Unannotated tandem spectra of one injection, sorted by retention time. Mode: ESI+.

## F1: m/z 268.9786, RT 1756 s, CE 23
ProductMz: 50.0557 104.9280 119.9830 268.9771
norm. int.: 87 87 100 95

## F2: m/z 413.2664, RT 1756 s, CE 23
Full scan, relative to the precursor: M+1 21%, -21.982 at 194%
ProductMz: 66.0353 96.0802 114.8369 132.0464 241.7329 250.1794 413.2657
norm. int.: 14 16 17 15 16 14 100

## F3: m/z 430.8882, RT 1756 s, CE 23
ProductMz: 329.1779 356.2717 359.0293 361.0259
norm. int.: 30 32 31 100

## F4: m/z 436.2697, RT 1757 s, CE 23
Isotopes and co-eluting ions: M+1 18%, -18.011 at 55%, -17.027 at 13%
ProductMz: 51.7628 53.8408 74.1569 81.3877 216.6674 278.3804 322.0636 359.4665 389.6934
norm. int.: 95 93 97 100 93 90 86 91 100

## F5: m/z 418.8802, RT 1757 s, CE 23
ProductMz: 67.0496 180.1451 282.9049 350.8930
norm. int.: 83 79 86 100

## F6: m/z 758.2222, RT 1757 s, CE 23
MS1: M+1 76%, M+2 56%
ProductMz: 149.0452 221.0849 239.0955 281.0514 299.0618 355.0707 359.0283 415.0368 429.0886 503.1072
norm. int.: 13 14 20 27 100 32 39 36 55 58

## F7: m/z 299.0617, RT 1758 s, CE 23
ProductMz: 94.0195 119.9339 126.0171 299.0616
norm. int.: 72 83 70 100

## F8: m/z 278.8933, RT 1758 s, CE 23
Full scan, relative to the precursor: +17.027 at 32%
ProductMz: 53.4840 54.8844 56.3665 59.2167 63.6182 83.1918 91.8381 119.2869 164.8679
norm. int.: 90 78 86 91 88 85 100 91 84

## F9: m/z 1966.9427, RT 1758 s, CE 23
ProductMz: 191.1462 260.9236 311.8581 316.2965 329.7697 350.7472 361.7954 406.2228 966.7310 1745.7676
norm. int.: 96 83 92 82 91 83 100 89 86 93

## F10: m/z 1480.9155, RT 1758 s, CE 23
ProductMz: 184.0557 246.8309 250.9530 757.3681 1056.7937 1134.9368 1159.8158 1316.8596
norm. int.: 81 77 86 89 84 77 100 96

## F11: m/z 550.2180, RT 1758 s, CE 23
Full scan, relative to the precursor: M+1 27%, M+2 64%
ProductMz: 63.0556 93.9872 159.0099 164.1013 217.1654 231.1633 247.2931 353.8875
norm. int.: 99 88 73 80 87 84 100 85

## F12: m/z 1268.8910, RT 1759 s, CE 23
ProductMz: 140.9777 236.7984 246.7578 548.9739
norm. int.: 96 87 100 87

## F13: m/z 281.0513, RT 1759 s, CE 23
ProductMz: 65.8861 161.1584 193.2255 202.0657 281.0504
norm. int.: 58 52 59 100 82

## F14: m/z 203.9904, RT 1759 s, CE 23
ProductMz: 55.9071 93.9998 175.1533 203.9902
norm. int.: 14 16 15 100

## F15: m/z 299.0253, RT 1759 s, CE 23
ProductMz: 100.0620 153.0551 190.0351 291.1387
norm. int.: 96 98 92 100

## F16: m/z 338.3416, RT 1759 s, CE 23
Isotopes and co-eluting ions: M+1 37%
ProductMz: 52.9477 64.0949 79.9478 98.0503 183.8430 194.2187 206.1147 243.1858 259.1716 338.3418
norm. int.: 29 30 29 28 32 26 32 26 29 100

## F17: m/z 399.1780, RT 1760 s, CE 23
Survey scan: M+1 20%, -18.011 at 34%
ProductMz: 57.9167 90.0006 104.1296 126.8531 182.8222 203.0709 240.1569 399.1777
norm. int.: 3 3 3 3 3 3 3 100

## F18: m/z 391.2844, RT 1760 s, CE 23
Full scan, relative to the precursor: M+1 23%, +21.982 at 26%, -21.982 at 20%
ProductMz: 52.0716 52.9838 89.9530 138.1677 143.1278 193.9085
norm. int.: 100 91 95 91 87 92

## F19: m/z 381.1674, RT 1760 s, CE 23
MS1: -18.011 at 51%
ProductMz: 84.1190 103.9973 133.8975 177.0189 179.9187 199.7983 291.0973 312.8596 330.8708 381.1673
norm. int.: 6 6 6 6 6 7 6 6 6 100

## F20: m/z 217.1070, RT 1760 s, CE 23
ProductMz: 54.4163 55.7854 57.3296 66.8110 70.7822 87.5254 137.4328 141.2003 214.2035 217.1064
norm. int.: 20 21 17 19 18 17 20 22 24 100

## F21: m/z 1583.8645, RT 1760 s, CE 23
ProductMz: 154.1937 221.4013 259.5787 401.7532 713.0509 1236.6991
norm. int.: 88 83 88 84 86 100

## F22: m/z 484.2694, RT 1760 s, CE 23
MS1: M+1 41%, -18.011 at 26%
ProductMz: 59.9643 73.0737 102.9030 193.0864 229.9962 385.6750 484.2746
norm. int.: 70 67 79 69 77 70 100

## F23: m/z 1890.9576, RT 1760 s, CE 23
ProductMz: 174.6561 233.7829 234.3394 266.3978 313.7620 684.7985 1079.6151 1483.1346
norm. int.: 84 76 86 79 90 90 98 100

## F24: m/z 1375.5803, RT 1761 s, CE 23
ProductMz: 179.9465 201.1436 202.0888 226.2073 381.6866 387.0580 498.4060 1081.7698 1173.7400 1229.3496
norm. int.: 56 55 100 58 59 57 59 58 62 63

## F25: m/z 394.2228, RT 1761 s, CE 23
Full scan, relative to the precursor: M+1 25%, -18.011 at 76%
ProductMz: 75.0931 88.9781 184.0049 187.2324 265.0928 312.7599 383.1367
norm. int.: 81 100 87 77 83 91 89

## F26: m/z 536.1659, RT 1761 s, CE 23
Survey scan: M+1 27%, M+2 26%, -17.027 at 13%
ProductMz: 86.0134 205.8928 281.0519 299.0619 415.0372 415.3235 423.9518 503.1107
norm. int.: 28 38 35 100 54 35 37 36

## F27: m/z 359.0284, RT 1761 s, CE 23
ProductMz: 121.1625 202.0900 214.2192 216.1259 219.9703 258.2726 290.1487 301.8398 304.0521
norm. int.: 61 100 72 70 65 66 60 58 66

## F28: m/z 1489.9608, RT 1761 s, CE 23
ProductMz: 197.1506 197.2050 203.0623 224.9286 286.8701 1440.9424
norm. int.: 91 83 100 84 85 95

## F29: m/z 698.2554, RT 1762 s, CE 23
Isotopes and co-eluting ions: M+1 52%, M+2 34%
ProductMz: 88.9781 116.9012 202.1112 221.0855 239.0949 295.1032 299.0621 369.1225 629.6990 658.4095
norm. int.: 50 48 47 61 70 60 52 100 45 50

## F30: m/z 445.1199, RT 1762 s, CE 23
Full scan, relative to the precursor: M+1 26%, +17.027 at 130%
ProductMz: 63.9565 208.0772 267.2354 346.7304 359.0282 363.7405 368.0333
norm. int.: 36 36 37 37 100 38 39

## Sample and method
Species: Homo sapiens
MS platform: Thermo Orbitrap Exploris 240
Study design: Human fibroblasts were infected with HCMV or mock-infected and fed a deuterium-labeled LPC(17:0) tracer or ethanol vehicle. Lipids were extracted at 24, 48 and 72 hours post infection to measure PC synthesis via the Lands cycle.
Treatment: HCMV infection (TB40/E-GFP)
Material: cultured fibroblast cells
Time: 72 hours post infection
Strain: HFF-hTERT fibroblasts
Study: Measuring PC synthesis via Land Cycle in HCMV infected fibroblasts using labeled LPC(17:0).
